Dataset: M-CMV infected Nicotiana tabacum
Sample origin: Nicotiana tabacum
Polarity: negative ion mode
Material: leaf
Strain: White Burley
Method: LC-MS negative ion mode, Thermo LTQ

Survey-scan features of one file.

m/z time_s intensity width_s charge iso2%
545.7 341 1.3e3 5 - -
200.3 341 1.2e3 4 - -
389.1 342 3.1e3 11 - -
855.2 342 2.6e3 2 - -
595.5 342 2.6e3 7 - -
134.3 342 2.5e3 3 - -
554.7 342 2.4e3 8 - -
805.0 342 2.2e3 2 - -
242.5 342 2.1e3 4 - -
979.8 342 1.5e3 3 - -
854.3 342 1.4e3 3 - -
386.4 342 9.6e2 6 - -
521.9 342 9.3e2 3 - -
295.5 342 3.7e3 3 - -
859.7 342 3.0e3 12 - -
418.6 342 2.9e3 3 - -
355.2 342 2.6e3 5 - -
432.6 342 2.3e3 3 - -
392.9 342 2.2e3 8 - -
489.4 342 1.6e3 3 - -
867.5 342 1.5e3 3 - -
964.7 342 1.5e3 14 - -
591.5 342 1.3e3 3 - -
989.4 342 1.3e3 3 - -
100.1 342 1.2e3 3 - -
114.0 342 8.4e2 4 - -
885.4 343 3.5e3 7 - -
837.5 343 2.6e3 5 - -
551.5 343 7.6e2 4 - -
437.5 343 3.3e3 4 - -
729.8 343 3.0e3 5 - -
973.7 343 2.4e3 4 - -
971.6 343 2.2e3 6 1 -
137.3 343 2.1e3 4 - -
704.7 343 1.6e3 5 - -
168.2 343 1.1e3 3 - -
462.7 343 9.8e2 6 - -
98.0 343 9.5e2 2 - -
878.2 344 3.8e3 3 1 -
443.7 344 3.3e3 3 - -
